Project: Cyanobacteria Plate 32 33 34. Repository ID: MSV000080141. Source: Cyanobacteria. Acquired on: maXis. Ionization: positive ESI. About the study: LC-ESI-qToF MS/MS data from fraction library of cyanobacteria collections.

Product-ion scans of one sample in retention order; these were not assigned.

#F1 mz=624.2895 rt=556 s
m=624.2889;h=61, m=622.0298;h=85, m=606.2739;h=9, m=605.2737;h=31, m=574.2502;h=14, m=573.2496;h=32, m=564.2714;h=10, m=547.2573;h=8, m=546.2560;h=40, m=545.2538;h=100, m=540.0028;h=15, m=535.2679;h=11, m=516.2419;h=8, m=507.2383;h=11, m=503.2441;h=12, m=499.2168;h=7, m=485.2301;h=14, m=477.2217;h=8, m=475.9945;h=10, m=475.2155;h=9, m=459.2209;h=9, m=393.9694;h=8

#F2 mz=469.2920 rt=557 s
m=469.2909;h=100, m=467.5451;h=4, m=467.2711;h=4, m=466.5309;h=8, m=411.2715;h=3, m=410.2690;h=9, m=409.2715;h=12, m=254.0977;h=4, m=135.0809;h=4

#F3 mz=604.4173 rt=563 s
m=604.4141;h=100, m=241.1231;h=5, m=212.0867;h=9, m=200.1620;h=10, m=184.8858;h=5

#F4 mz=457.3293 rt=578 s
m=457.3291;h=100, m=455.3744;h=1, m=322.2444;h=2, m=321.2404;h=13, m=172.0968;h=1, m=138.1003;h=3, m=137.0968;h=33, m=109.1025;h=1

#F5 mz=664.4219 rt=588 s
m=664.4205;h=100, m=661.4162;h=7, m=477.2961;h=9, m=476.3068;h=12, m=475.2991;h=17, m=451.2968;h=5, m=450.2896;h=16, m=449.2894;h=30, m=218.1358;h=11, m=217.1414;h=18, m=216.1439;h=18, m=156.1403;h=6

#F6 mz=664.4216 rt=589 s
m=664.4216;h=100, m=662.4876;h=1, m=644.4287;h=1, m=605.4185;h=3, m=604.4208;h=3, m=592.3412;h=2, m=546.3306;h=2, m=545.3290;h=2, m=476.3058;h=8, m=475.3029;h=22, m=451.2955;h=3, m=450.2908;h=13, m=449.2865;h=39, m=346.1604;h=1, m=338.1660;h=1, m=219.1397;h=2, m=218.1376;h=10, m=217.1444;h=9, m=216.1423;h=11, m=213.1590;h=2, m=162.0756;h=1, m=160.0795;h=1

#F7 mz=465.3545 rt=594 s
m=465.3546;h=100, m=400.2377;h=5

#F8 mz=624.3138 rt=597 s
m=624.3176;h=3, m=622.3102;h=70, m=622.0279;h=12, m=621.3072;h=100, m=593.2742;h=5, m=575.2617;h=2, m=563.2902;h=6, m=562.2872;h=17, m=561.2859;h=26, m=533.2520;h=6, m=505.2236;h=2, m=473.2333;h=2, m=462.2364;h=4, m=461.2318;h=6, m=460.2238;h=7, m=459.2184;h=3, m=433.2397;h=2

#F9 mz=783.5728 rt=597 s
m=643.2904;h=9, m=415.2732;h=7, m=414.2657;h=10, m=413.2672;h=45, m=395.3054;h=6, m=395.2601;h=9, m=394.2985;h=29, m=393.2964;h=100, m=301.1436;h=12, m=281.1721;h=8, m=147.1039;h=5

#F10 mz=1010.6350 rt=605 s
m=697.4285;h=7, m=675.3066;h=15, m=674.3005;h=82, m=673.3895;h=8, m=673.2977;h=100, m=642.2841;h=8

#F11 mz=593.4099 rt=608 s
m=593.4110;h=100, m=365.1390;h=5, m=172.0955;h=15, m=105.0703;h=9

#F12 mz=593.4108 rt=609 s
m=593.4108;h=100, m=591.4833;h=1

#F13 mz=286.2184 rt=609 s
m=286.2189;h=100, m=284.2929;h=17, m=280.1844;h=2, m=279.1942;h=2, m=278.1935;h=8, m=266.7116;h=2, m=266.2184;h=4, m=265.7122;h=4, m=265.2114;h=11, m=252.1808;h=2, m=236.1087;h=2, m=225.1681;h=2, m=201.1861;h=3, m=155.0519;h=3, m=153.0704;h=3, m=140.0504;h=3, m=126.0392;h=2

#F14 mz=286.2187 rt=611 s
m=286.2175;h=100, m=284.2949;h=59, m=280.1774;h=3, m=278.1940;h=6, m=266.2857;h=2, m=265.7122;h=3, m=265.2111;h=5, m=243.8849;h=3, m=236.1477;h=2, m=211.1062;h=2, m=210.0909;h=4, m=208.1165;h=2, m=155.0538;h=2, m=140.0528;h=3, m=126.0364;h=3, m=113.0297;h=2, m=107.0838;h=2

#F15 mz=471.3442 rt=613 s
m=471.3437;h=100, m=469.4039;h=6, m=439.7610;h=6, m=335.2560;h=11, m=254.1019;h=6, m=186.1143;h=4, m=138.1019;h=6, m=137.0952;h=24

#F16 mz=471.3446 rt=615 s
m=471.3445;h=100, m=469.3859;h=4, m=469.3190;h=4, m=336.2585;h=2, m=335.2570;h=16, m=254.1015;h=4, m=240.0822;h=3, m=184.8850;h=3, m=172.0988;h=6, m=158.0797;h=4, m=137.0952;h=19

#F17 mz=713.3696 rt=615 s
m=713.3688;h=100, m=711.4600;h=3, m=665.4323;h=9, m=537.2783;h=7, m=536.2683;h=10, m=535.2697;h=45, m=508.2704;h=3, m=507.2893;h=6, m=433.2803;h=4, m=389.2461;h=4, m=259.1691;h=4, m=157.1273;h=3

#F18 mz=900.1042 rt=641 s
m=887.5623;h=32, m=886.5532;h=21, m=870.5727;h=21, m=812.5241;h=26, m=664.4335;h=25, m=610.2661;h=24, m=607.4015;h=22, m=607.2921;h=20, m=606.2821;h=100, m=593.2897;h=21, m=575.2656;h=27, m=567.5697;h=22, m=533.2468;h=21, m=521.2531;h=23, m=520.3123;h=20, m=520.2436;h=88, m=519.2409;h=28, m=515.2389;h=31, m=505.2675;h=23, m=475.7951;h=27, m=389.2507;h=26, m=161.1187;h=23

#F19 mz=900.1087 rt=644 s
m=887.5497;h=18, m=886.5594;h=20, m=885.5410;h=22, m=839.5769;h=21, m=782.5203;h=21, m=665.4414;h=37, m=635.2845;h=23, m=613.3920;h=23, m=607.2885;h=33, m=606.2845;h=51, m=593.2695;h=56, m=575.2701;h=36, m=569.8737;h=21, m=548.2784;h=28, m=521.2534;h=18, m=520.2454;h=100, m=519.2366;h=19, m=515.2423;h=20, m=487.2058;h=27, m=233.1767;h=15, m=179.1133;h=19, m=175.1336;h=19

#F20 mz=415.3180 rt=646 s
m=415.3177;h=100, m=413.2674;h=7, m=399.3432;h=6, m=256.1960;h=5, m=255.1971;h=9, m=137.0951;h=10

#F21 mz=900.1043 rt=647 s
m=897.6050;h=30, m=897.5583;h=26, m=869.5754;h=25, m=825.5405;h=22, m=723.4817;h=21, m=665.4376;h=21, m=609.2743;h=21, m=608.3925;h=24, m=606.2849;h=100, m=598.3952;h=24, m=593.3907;h=22, m=593.2723;h=23, m=576.2707;h=25, m=525.3563;h=25, m=521.2482;h=29, m=520.2469;h=89, m=482.3111;h=28, m=288.1891;h=32, m=219.1570;h=22, m=173.1158;h=30, m=161.1152;h=44, m=115.0765;h=27

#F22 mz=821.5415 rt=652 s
m=821.5352;h=100, m=781.5168;h=11, m=665.4370;h=15, m=651.4434;h=7, m=607.4038;h=7, m=598.3994;h=8, m=549.3569;h=12, m=535.2707;h=11, m=491.3234;h=9, m=482.3124;h=11, m=389.2523;h=8, m=241.1431;h=7, m=233.1762;h=12, m=219.1589;h=8, m=186.1282;h=10, m=179.1157;h=12, m=176.1379;h=8, m=175.1331;h=8, m=161.1175;h=7, m=157.1224;h=8, m=117.0934;h=10, m=115.0727;h=8

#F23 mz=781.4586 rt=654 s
m=781.4617;h=86, m=779.5074;h=7, m=777.5832;h=5, m=737.5007;h=6, m=723.4766;h=5, m=679.4540;h=7, m=665.4451;h=10, m=607.4040;h=8, m=549.3536;h=5, m=489.3145;h=5, m=433.2695;h=8, m=404.2268;h=7, m=403.2302;h=36, m=402.2769;h=7, m=402.2253;h=100, m=351.2547;h=6, m=215.1469;h=5, m=190.0474;h=27, m=175.1345;h=10, m=169.0670;h=5, m=168.0653;h=14, m=117.0916;h=6

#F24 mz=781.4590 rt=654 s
m=781.4615;h=54, m=779.5453;h=5, m=691.4710;h=4, m=651.4184;h=4, m=622.4186;h=4, m=607.4028;h=4, m=563.3657;h=5, m=417.2785;h=4, m=404.2301;h=6, m=403.2281;h=27, m=402.2258;h=100, m=401.9930;h=4, m=389.2481;h=5, m=375.2487;h=6, m=237.1593;h=5, m=233.1753;h=5, m=190.0478;h=24, m=186.1187;h=10, m=168.0648;h=4, m=155.1096;h=6, m=117.0932;h=5, m=115.0751;h=8

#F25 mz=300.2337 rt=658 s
m=300.2338;h=100, m=298.3419;h=7, m=298.1875;h=5, m=279.2243;h=9, m=224.1086;h=8, m=208.1183;h=6, m=184.8941;h=14

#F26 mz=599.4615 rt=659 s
m=599.4618;h=100, m=557.4474;h=2, m=529.4067;h=2, m=528.4085;h=8, m=527.4108;h=24, m=526.4083;h=49, m=509.3954;h=1, m=508.3933;h=3, m=474.3626;h=2, m=473.3614;h=4, m=472.3625;h=18, m=416.3343;h=1, m=404.3001;h=2, m=378.2799;h=1, m=377.2700;h=1, m=376.2667;h=4, m=350.2772;h=1, m=349.2777;h=2, m=348.2717;h=2, m=306.2253;h=3, m=155.0530;h=2, m=135.1164;h=2

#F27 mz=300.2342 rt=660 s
m=300.2339;h=100, m=294.1896;h=5, m=280.2148;h=3, m=279.2282;h=5, m=263.7086;h=3, m=184.8879;h=4

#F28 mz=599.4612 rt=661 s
m=599.4606;h=100, m=557.4537;h=2, m=529.4144;h=3, m=528.4114;h=5, m=527.4111;h=23, m=526.4069;h=67, m=508.3930;h=4, m=474.3612;h=2, m=473.3640;h=5, m=472.3614;h=22, m=416.3294;h=3, m=404.2998;h=3, m=400.3046;h=2, m=392.2939;h=2, m=377.2764;h=2, m=376.2641;h=6, m=349.2779;h=2, m=348.2708;h=3, m=307.2294;h=2, m=155.0514;h=3, m=135.1190;h=4, m=133.1037;h=2

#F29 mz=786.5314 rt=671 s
m=784.5850;h=6, m=781.5291;h=7, m=704.9777;h=6, m=679.4609;h=10, m=666.4206;h=6, m=607.4065;h=8, m=576.3641;h=11, m=564.3771;h=7, m=549.3598;h=6, m=547.8560;h=6, m=491.3232;h=5, m=446.8003;h=6, m=433.2783;h=8, m=389.2486;h=7, m=317.2074;h=6, m=175.1333;h=12, m=173.1155;h=12, m=125.0864;h=9, m=124.0865;h=100, m=123.0927;h=8, m=117.0889;h=13, m=101.0559;h=6

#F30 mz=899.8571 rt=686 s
m=897.6020;h=11, m=869.5588;h=12, m=825.5575;h=13, m=768.5129;h=15, m=767.5123;h=18, m=662.3041;h=28, m=661.3010;h=100, m=660.2936;h=10, m=651.4329;h=12, m=607.4102;h=13, m=606.4028;h=12, m=606.2712;h=15, m=593.3809;h=10, m=593.2791;h=13, m=575.2648;h=64, m=547.2611;h=19, m=433.2692;h=21, m=403.7683;h=11, m=205.1482;h=11, m=173.1152;h=12, m=161.1201;h=12, m=99.0841;h=16

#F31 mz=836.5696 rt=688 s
m=836.5574;h=100, m=825.5511;h=21, m=823.5673;h=21, m=782.5182;h=25, m=737.4910;h=28, m=723.4874;h=34, m=679.4616;h=20, m=621.4227;h=41, m=613.3967;h=41, m=607.4015;h=41, m=605.3981;h=22, m=598.3949;h=25, m=563.3701;h=21, m=562.3596;h=21, m=561.8585;h=35, m=505.3331;h=26, m=491.3151;h=22, m=313.1985;h=22, m=233.1688;h=30, m=161.1219;h=22, m=136.0980;h=35, m=99.0781;h=26

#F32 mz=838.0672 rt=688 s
m=838.0580;h=13, m=836.5536;h=40, m=836.3297;h=11, m=835.5552;h=100, m=795.5391;h=9, m=723.4887;h=11, m=710.4673;h=9, m=679.4637;h=12, m=652.4274;h=8, m=607.3986;h=10, m=563.3754;h=27, m=562.3611;h=9, m=549.3568;h=11, m=489.3151;h=8, m=447.2878;h=13, m=417.7825;h=10, m=409.2545;h=9, m=231.1611;h=12, m=175.1306;h=9, m=173.1169;h=13, m=150.0931;h=10, m=117.0923;h=9

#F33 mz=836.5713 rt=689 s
m=836.5618;h=100, m=781.5239;h=13, m=767.5165;h=15, m=737.5037;h=17, m=665.4450;h=22, m=651.4288;h=17, m=622.4162;h=16, m=593.3857;h=14, m=562.3615;h=14, m=549.3600;h=22, m=527.3628;h=16, m=524.3470;h=17, m=511.8528;h=16, m=489.3083;h=19, m=482.8279;h=25, m=433.2752;h=14, m=389.2554;h=20, m=233.1742;h=14, m=219.1633;h=13, m=161.1181;h=19, m=117.0932;h=18, m=115.0741;h=16

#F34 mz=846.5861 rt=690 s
m=811.5403;h=56, m=767.5129;h=46, m=737.5090;h=36, m=665.4337;h=46, m=639.2799;h=35, m=621.4343;h=44, m=620.4126;h=43, m=607.3940;h=51, m=576.8820;h=34, m=569.3707;h=40, m=563.3839;h=34, m=549.3627;h=45, m=548.2719;h=44, m=505.3292;h=35, m=491.3241;h=40, m=460.8084;h=36, m=395.2502;h=34, m=299.1883;h=34, m=186.1247;h=68, m=159.1362;h=39, m=157.1065;h=42, m=117.0909;h=100

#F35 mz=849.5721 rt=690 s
m=849.5717;h=100, m=846.5781;h=8, m=781.5232;h=10, m=723.4924;h=12, m=667.4519;h=6, m=665.4506;h=7, m=634.4244;h=6, m=622.4183;h=6, m=607.3955;h=7, m=584.3669;h=5, m=564.3825;h=6, m=549.3575;h=6, m=491.3159;h=5, m=461.2374;h=5, m=433.2798;h=7, m=389.2499;h=7, m=375.2393;h=5, m=324.2213;h=5, m=295.2005;h=6, m=233.1748;h=7, m=175.1318;h=7, m=173.1214;h=5

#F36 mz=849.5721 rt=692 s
m=849.5696;h=100, m=847.5753;h=5, m=846.5618;h=11, m=782.5297;h=6, m=737.4938;h=6, m=709.4698;h=9, m=684.4582;h=6, m=665.4453;h=8, m=621.4207;h=7, m=608.4088;h=5, m=607.4008;h=7, m=591.3906;h=6, m=549.3568;h=8, m=505.3378;h=6, m=503.3239;h=8, m=491.3181;h=7, m=467.3091;h=5, m=255.1509;h=6, m=230.1530;h=7, m=175.1323;h=6, m=173.1199;h=8, m=117.0894;h=6

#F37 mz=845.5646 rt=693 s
m=845.5552;h=100, m=775.5377;h=27, m=723.4900;h=28, m=709.4820;h=23, m=665.4310;h=35, m=590.3768;h=21, m=555.3754;h=26, m=548.2721;h=25, m=463.2547;h=20, m=462.2413;h=64, m=461.2953;h=24, m=461.2323;h=31, m=453.2967;h=21, m=447.2960;h=24, m=433.2771;h=22, m=277.1988;h=25, m=233.1781;h=45, m=219.1593;h=26, m=175.1333;h=22, m=161.1158;h=28, m=147.1070;h=26, m=117.0916;h=40

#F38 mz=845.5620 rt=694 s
m=845.5535;h=100, m=839.5679;h=23, m=767.5132;h=24, m=723.4831;h=24, m=709.4678;h=23, m=679.4482;h=33, m=665.4512;h=27, m=644.2751;h=24, m=549.2728;h=25, m=548.2758;h=38, m=515.2387;h=27, m=491.3233;h=29, m=462.2446;h=49, m=461.2365;h=55, m=447.2154;h=45, m=388.2339;h=32, m=375.2351;h=32, m=366.2366;h=24, m=313.2103;h=25, m=277.2013;h=24, m=175.1374;h=24, m=174.1203;h=27

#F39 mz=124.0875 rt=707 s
m=124.0875;h=100, m=107.0625;h=5

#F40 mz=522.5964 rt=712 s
m=522.5960;h=100, m=270.3143;h=7

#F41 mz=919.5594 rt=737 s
m=919.5601;h=100, m=902.5555;h=12, m=622.2760;h=18, m=609.2744;h=11, m=604.2678;h=16, m=592.2643;h=14, m=591.2574;h=15, m=578.2901;h=34, m=564.2736;h=14, m=563.2657;h=26, m=551.2659;h=15, m=536.2388;h=12, m=535.2672;h=14, m=535.2353;h=16, m=519.2780;h=15, m=518.2301;h=17, m=507.2737;h=22, m=506.2654;h=22, m=503.2406;h=11, m=491.2439;h=18, m=478.2694;h=13, m=477.2639;h=25

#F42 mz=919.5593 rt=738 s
m=919.5594;h=100, m=651.2817;h=11, m=622.2756;h=15, m=604.2682;h=15, m=591.2590;h=8, m=579.2930;h=11, m=578.2902;h=33, m=564.2692;h=10, m=563.2663;h=26, m=549.2458;h=8, m=536.2422;h=14, m=535.2694;h=12, m=535.2372;h=11, m=531.2385;h=9, m=519.2747;h=13, m=518.2331;h=11, m=507.2696;h=13, m=506.2672;h=18, m=505.2581;h=8, m=503.2437;h=8, m=491.2460;h=20, m=477.2649;h=20

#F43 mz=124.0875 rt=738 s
m=124.0876;h=100, m=107.0604;h=8

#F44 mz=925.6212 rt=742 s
m=923.5667;h=10, m=923.5342;h=8, m=922.5615;h=44, m=921.5614;h=100, m=920.5579;h=19, m=904.5412;h=6, m=903.5532;h=8, m=665.4476;h=8, m=624.2787;h=20, m=623.2772;h=7, m=610.2675;h=7, m=609.2526;h=6, m=606.2640;h=5, m=605.2728;h=6, m=593.2699;h=6, m=592.2662;h=5, m=580.2938;h=11, m=565.2683;h=11, m=538.2471;h=9, m=519.2311;h=6, m=506.2574;h=5, m=447.2886;h=6

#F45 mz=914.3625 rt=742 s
m=912.7275;h=43, m=911.7335;h=23, m=911.5511;h=54, m=910.5488;h=38, m=902.5460;h=44, m=901.5388;h=61, m=753.4819;h=29, m=651.2732;h=56, m=632.2496;h=22, m=622.2780;h=79, m=609.2630;h=29, m=604.2670;h=26, m=591.8864;h=28, m=591.2563;h=46, m=578.2837;h=100, m=563.2565;h=80, m=549.2449;h=26, m=544.2345;h=23, m=534.2641;h=31, m=518.2355;h=33, m=476.2448;h=22, m=179.1147;h=24

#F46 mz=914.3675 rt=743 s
m=911.7301;h=25, m=910.5515;h=46, m=901.5448;h=48, m=767.5166;h=22, m=709.4598;h=22, m=651.2844;h=44, m=622.2766;h=94, m=613.4088;h=23, m=604.2596;h=34, m=591.2628;h=41, m=578.2831;h=100, m=563.2529;h=42, m=549.3542;h=21, m=549.2457;h=24, m=536.2348;h=25, m=521.2427;h=22, m=506.2655;h=27, m=505.3279;h=19, m=504.3213;h=21, m=448.2212;h=20, m=447.2943;h=23, m=179.1173;h=29
